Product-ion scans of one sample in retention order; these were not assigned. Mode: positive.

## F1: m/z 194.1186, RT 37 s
[85.0290, 1]
[107.0495, 4]
[121.0888, 3]
[127.0395, 1]
[134.0964, 1]
[135.0441, 39]
[148.0756, 1]
[148.1119, 2]
[162.0914, 1]
[170.0299, 1]
[171.0136, 1]
[176.0560, 10]
[176.1067, 5]
[194.1175, 100]

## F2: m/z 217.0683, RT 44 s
[79.0552, 1]
[80.9486, 2]
[81.0699, 1]
[83.0495, 2]
[83.9549, 1]
[86.0970, 2]
[95.0496, 1]
[97.0655, 2]
[102.0551, 1]
[102.0903, 1]
[105.0705, 1]
[111.0446, 3]
[128.9512, 2]
[139.0391, 1]
[152.9386, 2]
[157.1004, 2]
[171.1166, 3]
[173.1072, 2]
[175.1095, 2]
[181.0883, 2]
[185.0432, 3]
[193.8910, 3]
[199.1090, 2]
[217.0685, 100]

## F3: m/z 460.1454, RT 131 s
[111.0445, 20]
[217.0870, 22]
[227.1065, 21]
[229.0861, 21]
[243.1014, 22]
[257.0812, 21]
[259.0970, 20]
[271.0954, 25]
[273.0761, 25]
[287.0914, 30]
[301.1068, 20]
[315.0861, 43]
[317.1022, 22]
[333.0971, 45]
[343.0817, 38]
[343.1163, 34]
[347.0758, 22]
[351.1076, 23]
[361.0911, 66]
[361.1293, 31]
[379.1007, 85]
[389.0792, 40]
[389.1299, 34]
[397.1119, 46]
[407.0917, 92]
[407.1374, 30]
[425.1020, 100]
[443.1151, 34]

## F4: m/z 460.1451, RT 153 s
[201.0921, 25]
[229.0864, 23]
[259.0968, 30]
[271.0953, 28]
[287.0915, 29]
[289.1075, 23]
[297.1127, 28]
[301.1084, 22]
[305.1027, 22]
[315.0863, 31]
[315.1235, 35]
[317.1031, 23]
[319.0812, 24]
[333.0964, 33]
[343.1172, 46]
[361.0909, 63]
[361.1292, 64]
[365.0871, 23]
[379.0993, 100]
[379.1468, 39]
[389.0798, 40]
[389.1286, 32]
[397.1101, 49]
[407.0883, 96]
[407.1353, 67]
[425.0978, 87]
[425.1489, 53]
[443.1077, 31]

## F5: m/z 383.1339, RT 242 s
[109.0653, 48]
[157.1015, 53]
[173.0963, 62]
[185.0961, 54]
[189.0911, 58]
[199.1117, 48]
[203.1069, 63]
[215.1066, 64]
[217.0862, 51]
[227.1071, 59]
[229.1225, 53]
[231.1013, 68]
[245.1173, 53]
[259.0970, 72]
[273.1127, 77]
[301.1075, 87]
[301.1438, 77]
[319.1191, 100]
[319.1549, 52]
[329.1388, 54]
[337.1308, 50]
[347.1136, 89]
[347.1501, 63]
[348.1500, 67]
[365.1262, 100]
[365.1660, 66]
[366.1623, 77]
[383.1380, 70]

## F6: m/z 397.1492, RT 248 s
[185.0962, 41]
[199.1119, 45]
[203.1070, 38]
[213.0909, 41]
[215.1068, 51]
[217.0856, 39]
[227.1068, 53]
[229.1221, 49]
[241.1222, 49]
[243.1378, 38]
[245.1163, 42]
[255.1017, 52]
[269.1171, 45]
[271.1328, 39]
[273.1125, 62]
[287.1281, 75]
[297.1122, 40]
[301.1080, 45]
[315.1232, 87]
[315.1595, 41]
[319.1197, 52]
[333.1340, 89]
[334.1305, 41]
[343.1179, 49]
[361.1294, 78]
[362.1275, 59]
[379.1401, 100]
[380.1336, 66]

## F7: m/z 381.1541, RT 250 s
[109.0652, 34]
[157.1012, 33]
[173.0963, 43]
[187.1117, 32]
[189.0913, 31]
[199.1118, 37]
[201.0912, 40]
[211.1121, 32]
[215.1062, 45]
[227.1066, 33]
[229.1216, 45]
[243.1013, 35]
[243.1378, 33]
[257.1176, 53]
[271.0997, 32]
[271.1329, 52]
[285.1135, 34]
[299.1284, 71]
[303.1248, 44]
[317.1035, 42]
[317.1393, 73]
[327.1229, 34]
[335.1505, 41]
[345.1349, 75]
[346.1320, 35]
[349.1388, 42]
[363.1494, 100]
[364.1398, 66]

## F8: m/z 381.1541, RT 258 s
[157.1012, 39]
[171.1168, 33]
[173.0963, 39]
[185.0960, 38]
[199.1120, 33]
[201.0909, 38]
[211.1116, 34]
[213.1276, 34]
[215.1065, 56]
[227.1068, 35]
[229.1222, 46]
[239.1069, 40]
[243.1007, 38]
[243.1380, 42]
[255.1379, 32]
[257.1166, 64]
[271.1330, 48]
[285.1133, 33]
[299.1284, 69]
[303.1252, 47]
[317.1394, 84]
[327.1231, 39]
[335.1497, 49]
[345.1343, 72]
[349.1402, 61]
[363.1081, 35]
[363.1481, 100]
[364.1402, 56]

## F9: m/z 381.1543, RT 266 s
[157.1010, 36]
[171.1169, 35]
[173.0964, 42]
[187.1117, 34]
[199.1120, 33]
[201.0910, 33]
[211.1118, 34]
[215.1063, 48]
[225.1282, 31]
[229.1223, 52]
[239.1075, 34]
[243.1008, 34]
[243.1378, 35]
[253.1224, 34]
[257.1172, 55]
[271.1331, 58]
[275.1283, 37]
[285.1128, 36]
[289.1443, 32]
[299.1282, 75]
[303.1249, 40]
[317.1391, 81]
[327.1227, 33]
[335.1519, 39]
[345.1347, 75]
[349.1387, 49]
[363.1465, 100]
[364.1382, 45]

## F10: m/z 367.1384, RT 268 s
[145.1011, 40]
[157.1012, 44]
[171.1168, 38]
[173.0961, 45]
[187.1118, 42]
[199.1118, 43]
[201.0910, 37]
[213.1270, 37]
[215.1068, 59]
[229.0867, 33]
[229.1221, 52]
[243.1014, 58]
[243.1381, 39]
[257.1174, 67]
[261.1111, 42]
[275.1285, 46]
[285.1125, 51]
[285.1485, 48]
[289.1091, 44]
[303.1234, 85]
[303.1597, 43]
[321.1328, 54]
[331.1183, 67]
[331.1551, 48]
[349.1310, 100]
[349.1709, 41]
[350.1633, 36]
[367.1419, 85]

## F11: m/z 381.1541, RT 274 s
[157.1012, 40]
[171.1169, 37]
[173.0962, 37]
[187.1117, 40]
[199.1121, 40]
[201.0907, 39]
[211.1122, 52]
[213.1276, 40]
[215.1061, 51]
[229.1220, 53]
[239.1071, 35]
[243.1014, 45]
[243.1380, 35]
[257.1168, 56]
[271.1330, 50]
[275.1284, 37]
[285.1129, 37]
[289.1444, 38]
[299.1281, 73]
[303.1245, 50]
[317.1390, 82]
[327.1227, 40]
[335.1507, 48]
[345.1345, 75]
[349.1377, 39]
[363.1457, 98]
[364.1394, 49]
[381.1598, 100]

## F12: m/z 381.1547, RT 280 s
[157.1012, 39]
[159.0800, 33]
[173.0962, 42]
[187.1115, 35]
[199.1121, 32]
[201.0911, 33]
[211.1121, 38]
[215.1068, 44]
[229.1224, 56]
[243.1017, 36]
[243.1384, 37]
[253.1225, 33]
[257.1171, 61]
[271.1331, 63]
[275.1286, 38]
[285.1128, 38]
[289.1441, 39]
[299.1283, 64]
[303.1243, 46]
[317.1391, 82]
[327.1227, 33]
[335.1505, 44]
[345.1339, 71]
[346.1332, 33]
[349.1377, 32]
[363.1448, 100]
[364.1393, 44]
[381.1589, 81]

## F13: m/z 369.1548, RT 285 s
[109.0651, 38]
[157.1011, 42]
[161.0962, 46]
[171.1167, 40]
[173.0962, 43]
[185.0959, 38]
[187.1113, 42]
[189.0910, 47]
[199.1117, 39]
[203.1068, 51]
[213.0919, 40]
[217.1223, 57]
[227.1065, 50]
[231.1013, 46]
[241.1225, 48]
[243.1379, 39]
[245.1170, 77]
[259.1327, 71]
[273.1129, 49]
[287.1281, 93]
[291.1239, 44]
[305.1391, 100]
[306.1377, 38]
[323.1507, 46]
[333.1338, 88]
[334.1343, 70]
[351.1426, 88]
[352.1440, 71]

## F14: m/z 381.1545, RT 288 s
[157.1010, 44]
[173.0959, 44]
[183.1169, 34]
[185.0959, 34]
[185.1325, 35]
[199.1117, 37]
[211.1122, 38]
[215.1066, 58]
[229.1219, 59]
[243.1012, 38]
[243.1379, 46]
[253.1232, 38]
[257.1169, 58]
[271.1331, 72]
[275.1285, 42]
[285.1126, 43]
[289.1443, 39]
[299.1281, 68]
[303.1238, 45]
[317.1388, 100]
[327.1228, 36]
[335.1500, 49]
[345.1335, 69]
[345.1712, 38]
[349.1378, 35]
[363.1461, 92]
[364.1407, 42]
[381.1587, 88]

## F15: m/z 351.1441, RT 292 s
[157.1011, 38]
[159.1168, 28]
[161.0960, 28]
[171.1166, 41]
[173.0959, 26]
[185.0959, 27]
[187.1115, 31]
[199.1118, 42]
[203.1070, 27]
[213.1273, 33]
[217.1224, 30]
[227.1066, 41]
[231.1372, 27]
[241.1222, 51]
[243.1380, 27]
[245.1165, 42]
[259.1333, 40]
[269.1174, 37]
[273.1141, 30]
[287.1283, 75]
[287.1647, 30]
[291.1251, 28]
[305.1396, 53]
[315.1232, 48]
[315.1601, 29]
[333.1355, 84]
[333.1740, 31]
[351.1474, 100]

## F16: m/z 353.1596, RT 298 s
[109.0652, 37]
[157.1012, 42]
[159.0805, 39]
[159.1169, 39]
[161.0961, 37]
[171.1168, 37]
[173.0962, 46]
[187.1117, 43]
[201.0910, 42]
[215.1067, 48]
[229.1224, 57]
[233.1165, 37]
[243.1014, 41]
[243.1376, 51]
[257.1177, 38]
[261.1490, 47]
[271.1332, 69]
[275.1288, 42]
[289.1085, 41]
[289.1442, 88]
[307.1185, 40]
[307.1549, 37]
[317.1396, 77]
[321.1439, 35]
[335.1127, 38]
[335.1507, 100]
[336.1473, 47]
[353.1631, 70]

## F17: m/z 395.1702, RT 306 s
[123.0806, 35]
[157.1012, 41]
[173.0963, 39]
[199.1118, 37]
[201.0912, 36]
[211.1119, 41]
[215.1067, 44]
[229.1217, 46]
[243.1011, 43]
[243.1380, 46]
[253.1220, 37]
[257.1165, 40]
[271.0973, 36]
[271.1331, 52]
[285.1484, 51]
[299.1278, 47]
[313.1434, 75]
[317.1405, 43]
[331.1180, 39]
[331.1544, 85]
[341.1388, 40]
[349.1675, 38]
[359.1494, 84]
[360.1501, 34]
[377.1221, 37]
[377.1616, 100]
[378.1580, 52]
[395.1743, 75]

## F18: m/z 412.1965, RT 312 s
[215.1066, 17]
[229.1221, 20]
[243.1378, 21]
[253.1222, 17]
[257.1169, 19]
[267.1361, 21]
[271.1309, 26]
[285.1102, 20]
[285.1465, 35]
[289.1412, 17]
[299.1257, 24]
[303.1210, 24]
[303.1572, 26]
[313.1412, 47]
[317.0999, 18]
[317.1366, 30]
[331.1154, 28]
[331.1518, 64]
[335.1465, 17]
[341.1359, 29]
[349.1256, 32]
[349.1626, 40]
[359.1099, 19]
[359.1463, 71]
[377.1192, 52]
[377.1570, 100]
[395.1290, 35]
[395.1677, 62]

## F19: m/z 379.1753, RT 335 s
[157.1012, 34]
[171.1168, 43]
[185.1322, 35]
[199.1119, 32]
[213.1270, 38]
[215.1069, 33]
[227.1068, 43]
[229.1221, 35]
[241.1223, 43]
[255.1010, 37]
[255.1381, 54]
[259.1325, 33]
[269.1176, 36]
[269.1538, 48]
[273.1483, 34]
[283.1328, 42]
[287.1288, 40]
[297.1488, 56]
[301.1443, 54]
[315.1233, 43]
[315.1595, 100]
[333.1334, 37]
[333.1707, 46]
[343.1549, 72]
[361.1282, 48]
[361.1661, 91]
[362.1651, 35]
[379.1788, 89]

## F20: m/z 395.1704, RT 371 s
[109.0652, 29]
[157.1013, 34]
[159.1165, 27]
[171.1168, 31]
[185.1324, 27]
[187.1117, 28]
[199.1120, 26]
[215.1065, 29]
[225.1272, 34]
[229.1224, 37]
[243.1386, 34]
[253.1232, 27]
[257.1176, 33]
[257.1539, 28]
[271.1329, 52]
[285.1484, 43]
[289.1440, 32]
[299.1277, 38]
[303.1596, 29]
[313.1431, 42]
[317.1386, 43]
[331.1540, 61]
[349.1643, 29]
[359.1484, 54]
[360.1469, 26]
[377.1577, 66]
[378.1586, 32]
[395.1735, 100]

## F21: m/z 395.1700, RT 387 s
[107.0859, 44]
[119.0859, 47]
[157.1011, 48]
[159.1168, 44]
[161.0962, 45]
[171.1169, 43]
[173.0962, 52]
[211.1121, 45]
[215.1068, 42]
[225.1274, 47]
[229.1225, 57]
[243.1380, 59]
[253.1227, 44]
[257.1170, 53]
[271.1331, 68]
[285.1486, 62]
[289.1439, 49]
[299.1281, 50]
[313.1431, 58]
[317.1388, 69]
[331.1540, 77]
[349.1647, 50]
[359.1473, 51]
[359.1842, 45]
[377.1552, 75]
[377.1966, 44]
[378.1571, 57]
[395.1677, 100]

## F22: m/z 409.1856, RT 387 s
[105.0704, 42]
[107.0859, 47]
[109.0652, 46]
[119.0859, 45]
[133.1012, 45]
[145.1008, 44]
[157.1012, 50]
[171.1164, 55]
[173.0960, 45]
[215.1066, 51]
[225.1275, 55]
[229.1226, 44]
[243.1012, 43]
[243.1377, 50]
[257.1537, 47]
[271.1329, 47]
[285.1493, 66]
[299.1283, 50]
[299.1646, 45]
[313.1438, 60]
[327.1597, 61]
[331.1548, 59]
[345.1705, 82]
[363.1806, 42]
[373.1650, 71]
[374.1653, 62]
[391.1752, 100]
[392.1764, 60]

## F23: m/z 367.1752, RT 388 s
[107.0860, 60]
[109.0652, 45]
[119.0857, 57]
[123.0805, 48]
[133.1013, 53]
[145.1013, 46]
[157.1011, 57]
[159.1169, 54]
[171.1168, 49]
[173.0961, 60]
[187.1117, 47]
[201.1275, 52]
[215.1067, 66]
[229.1224, 75]
[243.1378, 86]
[257.1534, 62]
[271.1332, 66]
[271.1697, 89]
[285.1489, 77]
[289.1439, 77]
[303.1596, 100]
[317.1392, 50]
[321.1701, 59]
[331.1548, 89]
[332.1560, 72]
[349.1652, 90]
[350.1652, 81]
[367.1729, 55]

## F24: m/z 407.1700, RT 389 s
[107.0858, 25]
[119.0855, 24]
[133.1018, 23]
[145.1014, 22]
[157.1008, 25]
[171.1171, 25]
[199.1122, 26]
[209.1324, 24]
[213.1269, 23]
[227.1068, 23]
[241.1222, 24]
[255.1383, 29]
[269.1172, 22]
[269.1519, 24]
[283.1333, 38]
[297.1483, 24]
[301.1442, 26]
[325.1432, 24]
[325.1802, 24]
[329.1380, 30]
[343.1537, 33]
[343.1909, 30]
[361.1649, 27]
[371.1448, 23]
[371.1882, 25]
[389.1538, 45]
[389.2040, 32]
[407.1682, 100]

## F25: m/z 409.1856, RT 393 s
[105.0704, 58]
[107.0859, 61]
[109.0653, 51]
[121.1015, 52]
[133.1013, 66]
[135.0810, 53]
[157.1013, 64]
[161.0964, 51]
[173.0963, 54]
[185.0959, 54]
[201.0906, 60]
[215.1062, 53]
[225.1281, 58]
[229.1220, 60]
[257.1175, 52]
[257.1540, 55]
[267.1379, 66]
[271.1329, 71]
[285.1487, 84]
[313.1434, 89]
[327.1592, 77]
[331.1544, 87]
[345.1702, 94]
[373.1648, 81]
[374.1613, 54]
[391.1754, 100]
[392.1757, 70]
[409.1911, 97]

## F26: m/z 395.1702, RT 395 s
[107.0860, 53]
[157.1011, 58]
[159.1169, 51]
[171.1171, 51]
[173.0964, 62]
[211.1127, 50]
[215.1067, 68]
[225.1278, 51]
[229.1225, 68]
[239.1078, 54]
[243.1376, 51]
[257.1172, 64]
[257.1537, 58]
[271.1334, 89]
[285.1492, 70]
[289.1443, 55]
[299.1286, 73]
[299.1650, 49]
[313.1476, 56]
[313.1797, 54]
[317.1388, 94]
[331.1548, 70]
[349.1656, 52]
[359.1477, 60]
[359.1878, 48]
[377.1557, 100]
[378.1564, 56]
[395.1668, 88]

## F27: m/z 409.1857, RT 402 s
[95.0498, 42]
[95.0859, 43]
[119.0857, 45]
[135.0803, 39]
[145.1010, 46]
[157.1010, 44]
[161.0961, 47]
[171.1167, 50]
[197.1328, 46]
[211.1125, 40]
[225.1277, 47]
[229.1214, 41]
[243.1012, 41]
[243.1382, 52]
[267.1379, 39]
[271.1328, 44]
[285.1487, 66]
[299.1279, 48]
[299.1641, 49]
[313.1432, 66]
[327.1593, 50]
[331.1543, 65]
[345.1695, 65]
[373.1624, 75]
[374.1675, 51]
[391.1740, 100]
[392.1759, 51]
[409.1901, 69]

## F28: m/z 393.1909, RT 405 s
[93.0703, 42]
[97.0654, 39]
[107.0859, 40]
[109.0652, 49]
[119.0857, 52]
[121.1015, 40]
[123.0808, 39]
[133.1011, 38]
[145.1012, 48]
[157.1010, 39]
[171.1167, 48]
[199.1117, 44]
[227.1076, 41]
[241.1228, 39]
[255.1383, 46]
[269.1532, 49]
[283.1699, 40]
[297.1488, 42]
[301.1439, 43]
[311.1644, 45]
[315.1592, 57]
[329.1387, 42]
[329.1752, 66]
[347.1860, 44]
[357.1706, 54]
[375.1426, 39]
[375.1812, 88]
[393.1944, 100]

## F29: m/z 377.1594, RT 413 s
[109.0652, 23]
[119.0859, 21]
[123.0807, 21]
[157.1013, 26]
[171.1164, 23]
[183.1169, 25]
[197.1323, 20]
[225.1281, 28]
[239.1072, 20]
[243.1014, 21]
[243.1382, 24]
[253.1227, 23]
[257.1176, 33]
[257.1521, 23]
[267.1384, 22]
[271.1331, 29]
[285.1489, 26]
[299.1283, 23]
[299.1648, 24]
[313.1436, 35]
[313.1803, 37]
[331.1538, 34]
[331.1914, 23]
[341.1376, 21]
[341.1757, 30]
[359.1490, 62]
[359.1862, 40]
[377.1580, 100]

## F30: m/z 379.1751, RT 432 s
[109.0651, 39]
[119.0858, 37]
[145.1014, 35]
[157.1011, 41]
[159.1172, 35]
[171.1168, 40]
[173.0963, 37]
[183.1169, 37]
[185.1325, 41]
[199.1117, 34]
[213.1276, 34]
[227.1071, 38]
[227.1432, 36]
[241.1218, 45]
[255.1383, 54]
[259.1332, 34]
[273.1491, 42]
[283.1332, 44]
[287.1644, 34]
[301.1436, 62]
[315.1592, 57]
[319.1175, 59]
[319.1542, 42]
[333.1701, 46]
[343.1538, 45]
[361.1643, 75]
[362.1641, 38]
[379.1728, 100]

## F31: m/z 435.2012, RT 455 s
[93.0703, 65]
[95.0497, 64]
[97.0653, 53]
[107.0860, 75]
[109.0650, 73]
[109.1015, 59]
[119.0856, 80]
[121.1017, 53]
[123.0804, 72]
[133.1012, 60]
[135.0805, 53]
[145.1014, 52]
[149.0964, 53]
[161.0965, 50]
[171.1166, 56]
[173.0965, 58]
[175.1121, 53]
[187.1116, 58]
[201.1275, 53]
[211.1121, 57]
[223.1121, 50]
[293.1532, 51]
[329.1747, 52]
[339.1597, 57]
[353.1742, 52]
[357.1701, 58]
[399.1723, 57]
[417.1857, 100]

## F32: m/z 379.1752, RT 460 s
[107.0861, 41]
[121.1016, 36]
[123.0808, 38]
[133.1011, 38]
[145.1013, 36]
[157.1012, 39]
[159.1167, 35]
[171.1168, 42]
[187.1118, 35]
[199.1115, 36]
[229.1438, 56]
[241.1223, 42]
[255.1380, 53]
[259.1334, 40]
[273.1486, 44]
[283.1330, 37]
[287.1646, 43]
[301.1433, 57]
[301.1796, 35]
[315.1592, 53]
[319.1543, 38]
[333.1700, 58]
[343.1533, 36]
[343.1911, 46]
[361.1637, 66]
[361.2050, 46]
[362.1644, 34]
[379.1734, 100]

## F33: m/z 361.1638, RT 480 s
[81.0704, 9]
[95.0859, 11]
[105.0706, 9]
[107.0861, 9]
[119.0857, 13]
[123.0806, 12]
[133.1012, 9]
[157.1015, 10]
[159.1172, 10]
[171.1163, 13]
[197.1321, 9]
[199.1116, 10]
[213.1277, 9]
[227.1058, 10]
[241.1228, 15]
[255.1373, 16]
[269.1548, 11]
[283.1338, 14]
[283.1699, 11]
[297.1490, 11]
[297.1854, 11]
[301.1430, 10]
[315.1595, 12]
[315.1961, 10]
[325.1798, 11]
[343.1539, 18]
[343.1913, 24]
[361.1630, 100]

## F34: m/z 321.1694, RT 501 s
[95.0860, 21]
[119.0858, 32]
[133.1010, 30]
[145.1012, 26]
[156.1384, 37]
[157.1418, 33]
[159.1170, 26]
[171.1170, 20]
[173.0965, 23]
[173.1322, 28]
[175.1117, 22]
[175.1480, 30]
[187.1116, 27]
[201.0911, 20]
[201.1276, 31]
[215.1428, 22]
[229.1223, 26]
[243.1378, 34]
[257.1541, 32]
[261.1116, 28]
[261.1488, 29]
[275.1644, 38]
[275.2004, 27]
[285.1499, 23]
[303.1587, 55]
[303.1951, 32]
[304.1625, 23]
[321.1685, 100]

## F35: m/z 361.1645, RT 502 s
[93.0704, 21]
[95.0858, 22]
[107.0859, 27]
[109.0654, 21]
[119.0858, 30]
[133.1010, 20]
[143.0855, 20]
[145.1012, 27]
[157.1013, 22]
[171.1164, 23]
[185.1323, 21]
[195.1175, 23]
[199.1113, 22]
[227.1069, 23]
[227.1433, 21]
[241.1216, 26]
[255.1377, 25]
[269.1540, 27]
[283.1334, 28]
[283.1700, 22]
[297.1495, 25]
[297.1857, 28]
[301.1440, 21]
[315.1591, 25]
[315.1964, 27]
[343.1537, 42]
[343.1914, 41]
[361.1632, 100]

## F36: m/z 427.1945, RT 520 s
[81.0704, 68]
[83.0498, 52]
[93.0705, 55]
[95.0860, 68]
[97.0653, 77]
[105.0704, 71]
[107.0859, 92]
[109.0652, 86]
[109.1017, 60]
[119.0856, 64]
[121.1014, 79]
[123.0808, 89]
[133.1015, 81]
[135.0808, 76]
[137.0961, 77]
[145.1013, 87]
[149.0959, 59]
[157.1010, 100]
[159.0806, 53]
[171.1177, 60]
[175.1119, 55]
[185.1331, 58]
[201.0907, 59]
[213.0918, 57]
[215.1060, 57]
[217.1223, 55]
[243.1387, 56]
[253.1218, 53]

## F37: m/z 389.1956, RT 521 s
[81.0704, 20]
[95.0497, 14]
[95.0860, 19]
[105.0702, 22]
[107.0861, 21]
[109.0651, 16]
[109.1015, 14]
[119.0859, 19]
[123.0808, 16]
[131.0859, 14]
[133.1013, 22]
[145.1015, 18]
[157.1011, 18]
[159.1169, 14]
[161.0963, 15]
[169.1009, 14]
[173.1326, 14]
[199.1117, 14]
[211.1122, 15]
[255.1382, 14]
[269.1536, 15]
[293.1543, 17]
[311.1648, 17]
[325.1800, 17]
[329.1740, 18]
[343.1909, 16]
[371.1825, 32]
[389.1944, 100]

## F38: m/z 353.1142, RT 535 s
[95.0858, 76]
[105.0704, 53]
[107.0862, 94]
[109.1014, 75]
[119.0855, 86]
[121.1013, 84]
[123.0805, 78]
[133.1016, 73]
[145.1015, 58]
[147.1172, 54]
[149.0963, 77]
[159.1170, 68]
[171.1171, 61]
[173.0962, 100]
[175.1124, 59]
[187.1120, 52]
[189.1282, 68]
[201.0919, 60]
[215.1072, 63]
[215.1434, 60]
[229.1227, 56]
[257.1538, 66]
[261.1125, 57]
[289.1805, 56]
[303.1567, 78]
[317.1738, 60]
[335.1858, 58]
[336.1884, 56]

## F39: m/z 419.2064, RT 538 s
[81.0705, 20]
[93.0702, 29]
[95.0862, 26]
[107.0860, 35]
[109.0648, 29]
[119.0858, 27]
[121.1011, 30]
[123.0806, 27]
[125.0965, 17]
[133.1013, 24]
[135.0809, 22]
[137.0966, 20]
[145.1012, 21]
[147.1174, 17]
[149.0963, 19]
[157.1005, 29]
[159.1169, 27]
[161.0969, 17]
[171.1170, 18]
[175.1113, 16]
[199.1117, 17]
[213.1279, 25]
[295.1697, 17]
[341.1749, 25]
[387.1799, 19]
[401.1939, 27]
[401.2361, 26]
[419.2042, 100]

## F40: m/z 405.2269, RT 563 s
[81.0705, 17]
[93.0703, 22]
[95.0497, 15]
[95.0861, 19]
[107.0856, 21]
[119.0862, 23]
[121.1014, 22]
[123.0807, 16]
[131.0854, 15]
[133.1013, 21]
[135.0805, 19]
[145.1012, 20]
[157.1017, 15]
[159.1169, 16]
[161.0964, 20]
[171.1172, 21]
[173.0961, 15]
[183.1174, 16]
[187.1114, 17]
[197.1329, 17]
[201.1276, 15]
[211.1122, 16]
[213.1270, 16]
[225.1279, 15]
[266.2472, 50]
[327.1955, 19]
[387.2189, 27]
[405.2322, 100]

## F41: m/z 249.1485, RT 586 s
[81.0705, 24]
[85.0654, 59]
[93.0704, 20]
[95.0857, 30]
[105.0702, 41]
[107.0859, 38]
[119.0859, 50]
[121.1011, 31]
[133.1016, 39]
[135.0801, 29]
[143.0860, 21]
[147.0806, 24]
[147.1169, 39]
[149.0595, 20]
[157.1016, 27]
[161.0960, 36]
[161.1324, 34]
[171.1160, 29]
[175.1117, 44]
[175.1483, 24]
[185.1326, 20]
[189.0911, 38]
[189.1274, 59]
[203.1433, 35]
[217.1221, 43]
[231.1377, 44]
[231.1743, 23]
[249.1473, 100]

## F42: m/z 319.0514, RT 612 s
[95.0860, 17]
[107.0859, 19]
[109.0654, 14]
[109.1016, 21]
[119.0857, 18]
[121.1014, 14]
[123.0807, 16]
[133.1012, 13]
[147.1172, 20]
[157.1013, 18]
[159.1172, 20]
[161.0959, 13]
[171.1170, 23]
[173.1335, 14]
[185.1329, 15]
[199.1480, 18]
[227.1431, 16]
[231.1017, 22]
[241.1593, 19]
[245.1540, 15]
[255.2103, 14]
[259.1685, 19]
[269.1534, 13]
[273.2191, 13]
[287.1641, 18]
[301.1797, 19]
[301.2164, 27]
[319.0516, 100]

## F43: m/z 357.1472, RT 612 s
[81.0704, 3]
[95.0862, 4]
[107.0858, 2]
[109.1017, 3]
[119.0858, 2]
[121.1017, 2]
[296.2949, 100]
[297.1856, 2]
[339.1956, 2]
[357.1473, 28]

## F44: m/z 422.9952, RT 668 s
[89.0601, 1]
[109.1015, 1]
[117.0549, 1]
[133.0858, 1]
[247.1488, 3]
[250.1347, 4]
[265.0626, 17]
[266.0657, 21]
[274.0339, 2]
[301.0216, 1]
[315.0372, 1]
[326.0661, 2]
[329.0536, 1]
[335.1405, 7]
[336.1441, 24]
[380.9499, 2]
[406.2225, 60]
[407.9712, 2]
[422.9955, 100]

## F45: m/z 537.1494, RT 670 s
[91.0580, 6]
[223.0640, 4]
[225.0429, 4]
[268.9787, 2]
[281.2952, 33]
[282.2792, 100]
[285.0097, 6]
[299.0615, 4]
[299.3057, 24]
[355.0697, 10]

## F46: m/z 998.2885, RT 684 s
[91.0579, 71]
[114.0737, 4]
[149.0448, 13]
[167.0554, 24]
[221.0840, 5]
[223.0640, 14]
[225.0428, 23]
[227.0222, 5]
[239.0957, 10]
[267.0009, 4]
[268.9783, 17]
[281.0509, 10]
[283.0300, 5]
[285.0095, 59]
[297.0837, 3]
[299.0614, 67]
[303.0206, 11]
[324.9890, 4]
[341.0183, 7]
[342.9973, 6]
[344.9772, 6]
[355.0698, 100]
[359.0283, 68]
[371.1013, 21]
[373.0804, 14]
[415.0358, 5]
[429.0895, 22]
[445.1215, 5]

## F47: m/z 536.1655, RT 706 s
[91.0580, 13]
[149.0450, 20]
[167.0555, 25]
[221.0843, 4]
[223.0635, 4]
[225.0430, 5]
[239.0951, 8]
[281.0508, 15]
[283.0303, 7]
[299.0617, 100]
[344.9763, 14]
[359.0282, 9]
[415.0370, 14]
[503.1077, 3]

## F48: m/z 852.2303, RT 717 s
[91.0579, 50]
[149.0450, 8]
[167.0556, 18]
[184.0737, 17]
[223.0637, 63]
[225.0431, 46]
[227.0221, 12]
[260.2108, 4]
[268.9792, 10]
[281.0517, 14]
[283.0292, 8]
[285.0097, 41]
[297.0828, 4]
[299.0619, 100]
[303.0194, 8]
[355.0702, 94]
[359.0289, 41]
[371.1006, 15]
[373.0786, 10]
[384.3461, 5]
[429.0891, 35]
[683.0668, 6]

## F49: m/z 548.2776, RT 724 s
[89.0601, 2]
[297.1501, 1]
[433.2388, 19]
[433.2950, 1]
[446.2102, 1]
[447.2180, 2]
[461.2336, 53]
[505.2567, 2]
[533.2550, 7]
[548.2781, 100]

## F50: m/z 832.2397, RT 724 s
[91.0579, 67]
[114.0738, 3]
[149.0450, 21]
[154.9228, 3]
[167.0556, 42]
[188.0731, 2]
[221.0846, 27]
[225.0429, 29]
[227.0223, 7]
[239.0950, 56]
[266.9988, 3]
[268.9782, 13]
[281.0499, 13]
[283.0299, 8]
[285.0098, 56]
[299.0617, 100]
[303.0207, 9]
[341.0189, 4]
[342.9995, 3]
[344.9768, 19]
[348.2034, 3]
[351.7845, 3]
[355.0702, 95]
[359.0283, 32]
[373.0791, 11]
[415.0372, 11]
[418.9952, 9]
[429.0902, 10]

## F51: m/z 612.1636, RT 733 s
[91.0579, 6]
[223.0637, 20]
[225.0430, 20]
[227.0222, 6]
[266.9980, 2]
[268.9781, 3]
[281.0512, 14]
[283.0306, 8]
[285.0094, 9]
[297.0824, 11]
[299.0617, 100]
[355.0698, 28]
[373.0806, 3]

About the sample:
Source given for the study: environmental samples
Acquired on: Q Exactive
Preparation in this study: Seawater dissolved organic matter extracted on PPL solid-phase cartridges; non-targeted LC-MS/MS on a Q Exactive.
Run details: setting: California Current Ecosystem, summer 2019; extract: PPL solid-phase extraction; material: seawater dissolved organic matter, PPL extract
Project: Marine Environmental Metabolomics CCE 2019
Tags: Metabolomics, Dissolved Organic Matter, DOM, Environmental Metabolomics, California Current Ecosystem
